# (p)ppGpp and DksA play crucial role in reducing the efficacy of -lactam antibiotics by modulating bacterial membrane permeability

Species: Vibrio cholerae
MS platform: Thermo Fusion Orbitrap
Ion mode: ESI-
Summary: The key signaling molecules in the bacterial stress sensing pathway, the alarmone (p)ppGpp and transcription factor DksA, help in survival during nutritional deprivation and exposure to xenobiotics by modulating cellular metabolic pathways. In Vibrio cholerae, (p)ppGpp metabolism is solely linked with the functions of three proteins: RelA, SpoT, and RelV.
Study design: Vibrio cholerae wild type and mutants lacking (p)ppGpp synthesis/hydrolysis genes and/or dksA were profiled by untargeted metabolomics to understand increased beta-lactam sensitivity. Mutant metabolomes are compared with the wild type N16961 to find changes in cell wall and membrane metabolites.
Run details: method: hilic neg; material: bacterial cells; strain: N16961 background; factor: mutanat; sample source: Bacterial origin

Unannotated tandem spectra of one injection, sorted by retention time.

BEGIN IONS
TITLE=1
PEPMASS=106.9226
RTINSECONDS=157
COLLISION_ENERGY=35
88.6635 100
END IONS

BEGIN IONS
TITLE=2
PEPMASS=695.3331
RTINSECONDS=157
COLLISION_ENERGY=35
70.9457 60
72.9428 43
87.9723 78
89.9693 44
123.9489 47
125.9459 55
140.9755 100
142.9724 98
144.9694 30
193.9785 40
195.9757 60
197.9725 26
248.9790 33
301.9821 26
303.9793 21
356.9829 28
462.9888 36
490.4884 22
END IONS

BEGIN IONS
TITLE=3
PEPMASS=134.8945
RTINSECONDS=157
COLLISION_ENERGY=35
63.0263 2
63.0556 1
63.9093 2
65.0142 27
66.0094 10
92.0250 100
99.9255 8
107.0356 2
133.0148 2
134.8943 15
END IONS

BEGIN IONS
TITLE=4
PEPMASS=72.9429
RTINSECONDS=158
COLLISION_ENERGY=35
52.1446 33
54.5124 28
59.2076 28
59.4298 31
61.8369 28
66.9146 30
72.9426 100
END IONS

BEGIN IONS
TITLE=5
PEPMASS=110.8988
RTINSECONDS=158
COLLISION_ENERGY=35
59.9184 13
61.9006 13
75.0084 100
110.8986 52
END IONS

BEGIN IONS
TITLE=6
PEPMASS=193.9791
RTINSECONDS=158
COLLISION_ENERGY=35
70.9457 100
87.9722 26
98.0574 4
130.1078 3
136.0172 3
158.0820 5
END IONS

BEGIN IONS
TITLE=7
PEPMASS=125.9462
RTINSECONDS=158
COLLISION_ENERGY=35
51.1244 57
51.8154 63
56.4682 56
89.0239 100
93.2064 59
102.4517 58
END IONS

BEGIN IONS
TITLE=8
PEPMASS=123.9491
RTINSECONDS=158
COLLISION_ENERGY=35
53.2626 57
58.3457 49
60.1188 60
64.6894 53
86.7336 54
88.0034 100
89.4161 54
90.2557 55
END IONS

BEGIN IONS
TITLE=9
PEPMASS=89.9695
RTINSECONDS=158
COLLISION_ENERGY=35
53.0296 100
64.9968 87
79.8885 75
87.9787 82
END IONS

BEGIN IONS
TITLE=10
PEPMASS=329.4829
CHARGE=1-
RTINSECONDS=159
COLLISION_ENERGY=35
70.9457 100
72.9428 66
74.9396 6
87.9723 64
89.9693 40
108.9194 8
123.9489 21
125.9457 26
140.9753 34
142.9724 40
144.9692 9
195.9758 10
205.9667 7
220.1452 7
221.1543 20
236.1051 20
283.2650 8
314.2057 7
END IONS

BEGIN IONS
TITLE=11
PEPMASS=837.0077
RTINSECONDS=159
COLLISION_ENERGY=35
70.9457 100
72.9427 57
87.9722 69
89.9694 44
123.9488 52
125.9459 43
140.9754 88
142.9724 83
193.9785 30
195.9755 41
301.9821 26
356.9823 31
408.9881 28
409.9849 37
460.9921 26
462.9882 46
480.6567 30
481.3220 32
END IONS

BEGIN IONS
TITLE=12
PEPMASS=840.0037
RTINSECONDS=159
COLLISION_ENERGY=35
70.9457 86
72.9426 55
87.9722 79
89.9693 62
123.9487 43
125.9458 49
140.9754 82
142.9725 100
144.9696 36
193.9785 26
195.9754 49
356.9816 28
409.9860 23
410.6512 22
411.9836 24
462.9892 29
464.9858 49
466.9812 21
END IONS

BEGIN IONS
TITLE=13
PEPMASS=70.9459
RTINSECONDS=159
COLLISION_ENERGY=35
50.4180 28
52.4753 29
52.5395 34
59.1443 29
65.5289 38
66.1110 30
70.9455 100
END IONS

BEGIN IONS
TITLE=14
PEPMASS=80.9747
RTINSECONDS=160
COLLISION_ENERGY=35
55.7335 100
57.9751 77
58.7597 78
65.6865 81
74.1436 86
74.4610 81
END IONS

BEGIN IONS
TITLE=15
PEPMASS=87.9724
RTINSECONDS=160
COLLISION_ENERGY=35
50.6107 77
54.2371 71
65.2709 100
70.8609 85
78.3295 68
80.1245 81
83.9002 84
END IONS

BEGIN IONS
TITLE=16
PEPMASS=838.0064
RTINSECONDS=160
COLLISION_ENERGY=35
70.9457 100
72.9427 56
87.9723 69
89.9692 55
123.9488 43
125.9459 41
140.9755 99
142.9724 85
144.9693 24
193.9786 26
195.9758 41
355.9841 27
356.9821 37
409.9851 43
462.9890 54
463.6538 28
464.9854 34
481.9894 23
END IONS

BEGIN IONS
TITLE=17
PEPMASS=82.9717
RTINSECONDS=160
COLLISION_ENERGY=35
72.6938 100
END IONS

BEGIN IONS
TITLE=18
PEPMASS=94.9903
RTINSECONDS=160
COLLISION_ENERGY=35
59.0133 100
60.9452 26
71.0736 25
87.1037 25
END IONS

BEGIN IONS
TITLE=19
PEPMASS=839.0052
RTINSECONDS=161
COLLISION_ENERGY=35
70.9458 100
72.9428 69
87.9723 83
89.9693 55
123.9487 30
125.9458 59
140.9755 65
142.9724 100
193.9786 36
195.9758 51
197.9725 31
303.9791 26
356.9829 28
409.9862 26
411.9832 36
429.6515 28
462.9898 45
464.9852 26
END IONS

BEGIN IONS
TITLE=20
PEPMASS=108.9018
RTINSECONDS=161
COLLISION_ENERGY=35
72.4727 19
74.7123 19
108.9017 100
END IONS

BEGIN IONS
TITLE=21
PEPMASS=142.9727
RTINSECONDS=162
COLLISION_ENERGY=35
70.9455 45
72.9427 100
79.0692 14
END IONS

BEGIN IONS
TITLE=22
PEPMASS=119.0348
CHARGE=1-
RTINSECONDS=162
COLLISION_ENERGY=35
59.0135 100
END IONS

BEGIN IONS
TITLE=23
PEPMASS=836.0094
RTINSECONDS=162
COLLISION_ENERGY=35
70.9457 98
72.9428 41
87.9723 79
89.9691 38
123.9489 48
125.9458 38
140.9753 100
142.9725 75
193.9785 49
195.9756 54
354.9853 30
407.9886 35
408.9872 37
409.9865 29
462.3239 36
462.9881 47
479.3256 30
480.6566 41
END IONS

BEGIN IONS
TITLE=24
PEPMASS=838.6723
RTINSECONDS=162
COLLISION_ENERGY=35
70.9457 100
72.9428 80
87.9723 81
89.9693 61
123.9488 42
125.9458 48
140.9754 89
142.9724 93
144.9692 38
193.9786 29
195.9759 62
301.9823 28
356.9831 31
409.9870 32
410.9855 29
462.9888 33
464.9869 41
481.9877 32
END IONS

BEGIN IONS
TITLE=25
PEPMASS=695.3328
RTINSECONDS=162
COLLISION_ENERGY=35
70.9457 66
72.9428 48
87.9722 54
89.9693 48
123.9488 42
125.9457 38
140.9754 100
142.9726 84
144.9698 31
193.9782 41
195.9755 64
197.9726 32
248.9793 21
303.9794 23
436.4869 20
462.9884 36
463.9883 24
490.4888 22
END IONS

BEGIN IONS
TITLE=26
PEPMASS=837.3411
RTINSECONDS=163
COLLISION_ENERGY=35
70.9457 97
72.9428 65
87.9722 70
89.9694 51
123.9489 48
125.9459 50
140.9754 100
142.9725 87
144.9697 31
193.9785 49
195.9757 56
301.9819 35
355.9841 32
356.9831 47
409.9866 34
444.6543 29
462.9883 77
480.6566 30
END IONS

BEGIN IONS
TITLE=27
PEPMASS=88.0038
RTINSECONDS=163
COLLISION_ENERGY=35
54.5576 70
79.7547 71
88.0037 100
END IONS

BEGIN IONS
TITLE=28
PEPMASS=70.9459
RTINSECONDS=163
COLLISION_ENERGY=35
50.6511 26
53.3987 22
63.7640 23
65.0924 23
67.0882 25
68.3104 19
70.9456 100
END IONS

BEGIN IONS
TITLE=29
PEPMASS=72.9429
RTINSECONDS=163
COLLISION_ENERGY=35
68.3524 23
68.3546 24
72.9426 100
END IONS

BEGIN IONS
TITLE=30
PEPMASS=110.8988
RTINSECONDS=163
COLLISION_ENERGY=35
63.9662 11
75.0084 100
75.9570 11
89.1067 10
110.8984 47
END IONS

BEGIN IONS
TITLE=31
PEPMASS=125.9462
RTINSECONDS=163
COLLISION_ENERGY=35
52.9237 44
72.0651 43
88.0036 100
89.0239 89
END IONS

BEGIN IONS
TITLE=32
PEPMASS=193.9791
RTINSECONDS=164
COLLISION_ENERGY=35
70.9457 100
73.0857 3
81.0399 3
87.9723 21
158.0815 8
END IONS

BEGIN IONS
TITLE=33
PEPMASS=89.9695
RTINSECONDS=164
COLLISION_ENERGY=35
52.5596 100
72.8797 96
END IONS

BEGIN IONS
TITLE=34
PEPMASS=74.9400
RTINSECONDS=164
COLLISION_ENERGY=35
54.6464 92
59.6633 100
63.0487 93
END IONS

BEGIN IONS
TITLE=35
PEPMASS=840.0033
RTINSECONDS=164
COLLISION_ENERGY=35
70.9458 88
72.9428 88
87.9721 49
89.9695 74
123.9489 36
125.9460 65
140.9755 84
142.9727 100
144.9693 45
195.9759 66
197.9726 35
357.9814 36
411.9818 36
437.4867 26
438.4832 27
447.9852 30
464.9880 39
481.9894 31
END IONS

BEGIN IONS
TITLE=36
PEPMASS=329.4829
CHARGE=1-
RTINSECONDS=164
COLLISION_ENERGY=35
70.9457 100
72.9428 74
87.9722 98
89.9694 44
104.1240 10
123.9488 23
125.9459 39
127.9426 11
140.9753 33
142.9724 55
144.9693 13
195.9768 11
220.1459 13
221.1538 32
222.1574 15
236.1048 37
293.1750 11
323.9349 10
END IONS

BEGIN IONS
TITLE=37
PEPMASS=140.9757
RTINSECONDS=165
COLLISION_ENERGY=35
59.0135 22
63.0836 12
70.9458 100
123.0274 14
END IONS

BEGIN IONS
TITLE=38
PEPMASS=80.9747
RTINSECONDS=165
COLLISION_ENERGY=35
54.4603 84
62.4230 80
66.0051 79
66.9914 82
70.4619 100
77.6235 94
END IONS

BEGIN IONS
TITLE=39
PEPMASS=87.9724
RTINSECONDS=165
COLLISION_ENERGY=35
63.9632 91
67.6330 92
77.3246 100
END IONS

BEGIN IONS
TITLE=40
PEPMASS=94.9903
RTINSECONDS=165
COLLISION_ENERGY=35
56.2257 50
59.0134 100
59.7085 56
69.2310 52
83.5984 53
END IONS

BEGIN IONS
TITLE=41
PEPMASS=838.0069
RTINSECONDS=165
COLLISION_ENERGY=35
70.9457 76
72.9427 66
87.9722 58
89.9694 55
123.9489 43
125.9459 42
140.9755 79
142.9724 100
144.9695 36
193.9791 29
195.9757 54
303.9790 27
354.9850 23
356.9820 37
409.9864 45
462.9887 52
464.9853 26
480.6581 37
END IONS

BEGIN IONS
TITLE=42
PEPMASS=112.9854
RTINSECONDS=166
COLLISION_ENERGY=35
68.9954 100
75.0083 3
82.0950 1
112.9850 2
END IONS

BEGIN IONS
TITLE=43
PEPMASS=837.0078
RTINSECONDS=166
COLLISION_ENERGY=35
70.9457 92
72.9428 47
87.9723 74
89.9693 49
123.9489 44
125.9461 37
140.9755 100
142.9725 67
144.9693 26
193.9786 34
195.9752 41
354.9838 38
355.9834 30
409.9863 39
426.9880 24
444.6554 25
462.9894 55
480.6560 32
END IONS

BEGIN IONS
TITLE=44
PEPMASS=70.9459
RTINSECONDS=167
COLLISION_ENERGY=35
50.7839 14
64.5334 16
70.9458 100
END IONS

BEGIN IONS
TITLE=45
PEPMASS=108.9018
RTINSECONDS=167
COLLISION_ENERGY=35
59.6636 23
67.1595 20
69.5362 21
78.9394 20
94.4787 22
108.9016 100
END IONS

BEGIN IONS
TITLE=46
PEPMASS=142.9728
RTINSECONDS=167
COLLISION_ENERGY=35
70.9456 35
72.9426 100
77.9883 22
81.0352 23
93.0280 23
129.9287 27
END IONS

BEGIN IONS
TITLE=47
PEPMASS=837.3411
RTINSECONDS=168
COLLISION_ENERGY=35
70.9457 89
72.9428 68
87.9722 63
89.9693 48
123.9489 42
125.9458 42
140.9753 96
142.9725 100
193.9781 35
195.9756 46
197.9728 26
354.9852 34
355.9826 33
356.9821 33
409.9857 32
410.9848 25
462.9892 61
480.6555 35
END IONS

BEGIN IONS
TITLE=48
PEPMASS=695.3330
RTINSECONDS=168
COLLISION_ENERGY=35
70.9457 94
72.9428 50
87.9723 77
89.9691 31
123.9489 50
125.9459 57
140.9754 94
142.9726 100
144.9694 40
193.9788 53
195.9755 73
197.9733 39
248.9790 32
250.9759 28
301.9828 30
462.9886 32
463.9890 29
490.4882 25
END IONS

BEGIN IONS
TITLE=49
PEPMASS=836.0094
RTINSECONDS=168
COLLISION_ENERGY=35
70.9457 96
72.9428 48
87.9723 72
89.9692 38
123.9488 47
125.9457 39
140.9756 100
142.9726 75
193.9783 40
195.9755 52
301.9829 35
354.9857 44
407.9887 36
409.9866 30
462.3233 30
462.9892 40
479.9919 31
480.6570 28
END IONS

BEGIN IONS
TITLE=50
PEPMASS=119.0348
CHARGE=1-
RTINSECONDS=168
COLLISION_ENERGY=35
59.0135 100
END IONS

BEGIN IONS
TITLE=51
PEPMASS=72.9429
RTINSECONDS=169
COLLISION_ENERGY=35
51.1682 40
72.9426 100
END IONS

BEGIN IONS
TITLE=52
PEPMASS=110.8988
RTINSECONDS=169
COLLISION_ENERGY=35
54.3505 13
67.5449 15
75.0084 100
89.4688 12
97.6916 14
110.8985 56
END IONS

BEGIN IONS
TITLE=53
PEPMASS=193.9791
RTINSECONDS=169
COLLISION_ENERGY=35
59.0505 3
70.9458 100
87.9724 20
158.0819 5
165.1373 3
END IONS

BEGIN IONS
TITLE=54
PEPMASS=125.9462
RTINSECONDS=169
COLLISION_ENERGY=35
52.7067 45
70.4424 46
71.4637 50
72.9425 65
75.4449 48
83.6748 51
89.0240 100
89.5293 49
94.3519 48
END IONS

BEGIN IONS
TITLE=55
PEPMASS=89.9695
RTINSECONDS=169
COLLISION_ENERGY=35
56.8221 82
59.5036 80
61.9149 100
67.3142 76
72.3794 77
72.9724 82
END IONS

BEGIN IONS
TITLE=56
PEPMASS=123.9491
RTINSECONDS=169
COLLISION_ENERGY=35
53.9406 43
61.1914 37
63.2839 40
72.0142 40
76.8528 44
88.0035 100
90.8322 40
93.3850 43
94.4733 41
95.3806 43
104.1679 46
END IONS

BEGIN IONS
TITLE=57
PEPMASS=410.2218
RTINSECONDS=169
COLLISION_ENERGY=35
70.9457 78
72.9429 60
77.9620 8
87.9722 79
89.9692 61
105.0814 9
123.9489 20
125.9458 52
127.9428 14
140.9754 69
142.9724 100
144.9697 22
184.7843 10
193.9785 14
195.9756 37
197.9726 25
248.8182 11
255.0886 24
END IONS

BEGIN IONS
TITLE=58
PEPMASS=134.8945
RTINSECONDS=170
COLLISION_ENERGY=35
65.0141 7
92.0250 25
93.9707 4
99.9254 43
105.1308 4
134.8942 100
END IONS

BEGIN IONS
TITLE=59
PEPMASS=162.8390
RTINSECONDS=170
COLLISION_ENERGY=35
50.0710 8
64.0822 7
118.9919 23
162.8383 100
END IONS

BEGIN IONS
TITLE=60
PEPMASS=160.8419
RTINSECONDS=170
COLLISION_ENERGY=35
59.0434 9
149.9832 13
149.9899 12
150.0103 13
160.8418 100
END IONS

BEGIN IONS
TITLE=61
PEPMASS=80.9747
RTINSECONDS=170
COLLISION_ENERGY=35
50.5011 69
63.4533 100
66.8344 70
68.3638 100
71.1606 91
END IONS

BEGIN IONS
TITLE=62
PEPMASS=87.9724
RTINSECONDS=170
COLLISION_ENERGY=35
50.5252 86
52.1891 92
64.9548 95
71.6518 100
75.0724 94
76.6539 84
81.5421 91
END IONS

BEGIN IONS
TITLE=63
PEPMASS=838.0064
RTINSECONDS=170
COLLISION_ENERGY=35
70.9457 100
72.9428 74
87.9723 80
89.9692 47
123.9489 43
125.9460 46
140.9754 83
142.9724 100
144.9694 27
193.9785 35
195.9757 70
301.9823 25
303.9797 24
356.9824 30
462.9893 44
463.6544 27
463.9872 32
481.3220 32
END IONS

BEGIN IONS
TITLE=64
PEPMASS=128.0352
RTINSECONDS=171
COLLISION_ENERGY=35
83.8901 18
85.0466 21
88.9974 21
118.9426 18
128.0347 100
END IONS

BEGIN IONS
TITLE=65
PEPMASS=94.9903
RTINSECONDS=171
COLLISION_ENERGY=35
53.1289 39
55.3320 40
55.4617 46
59.0134 100
63.0431 43
65.4625 37
END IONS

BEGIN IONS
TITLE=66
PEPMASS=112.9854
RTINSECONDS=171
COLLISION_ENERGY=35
67.9040 1
68.9954 100
75.0083 2
75.9548 1
112.9854 2
END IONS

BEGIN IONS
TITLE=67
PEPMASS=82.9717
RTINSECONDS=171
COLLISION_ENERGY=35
51.0461 32
56.8960 30
66.9587 100
END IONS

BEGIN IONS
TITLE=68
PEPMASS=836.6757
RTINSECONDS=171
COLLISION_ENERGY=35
70.9457 100
72.9429 70
87.9723 74
89.9694 55
123.9489 60
125.9458 46
140.9753 94
142.9725 100
144.9694 30
193.9785 54
195.9760 52
301.9823 36
354.9852 38
356.9826 33
408.9879 33
409.9857 32
435.4886 29
462.9884 40
END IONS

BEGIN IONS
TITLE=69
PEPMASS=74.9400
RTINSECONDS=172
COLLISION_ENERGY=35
56.6015 70
63.6434 100
65.6574 70
66.9793 75
END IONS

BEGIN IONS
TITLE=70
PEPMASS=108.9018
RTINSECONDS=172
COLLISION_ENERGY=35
54.9629 18
74.9817 16
106.9538 19
108.9016 100
END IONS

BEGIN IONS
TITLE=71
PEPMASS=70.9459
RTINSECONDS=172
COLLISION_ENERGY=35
52.0645 40
55.6220 38
56.5061 37
57.3511 50
58.9173 37
64.6169 35
65.4374 36
70.9456 100
END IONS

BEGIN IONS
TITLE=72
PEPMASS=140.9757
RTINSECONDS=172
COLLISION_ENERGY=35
59.0133 48
68.0451 13
70.9457 100
83.9985 12
111.9491 13
END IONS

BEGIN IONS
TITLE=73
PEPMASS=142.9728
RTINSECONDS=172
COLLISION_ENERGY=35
59.0133 23
60.0928 19
70.9456 41
72.9428 100
END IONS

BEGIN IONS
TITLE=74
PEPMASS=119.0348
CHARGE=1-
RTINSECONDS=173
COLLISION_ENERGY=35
59.0135 100
END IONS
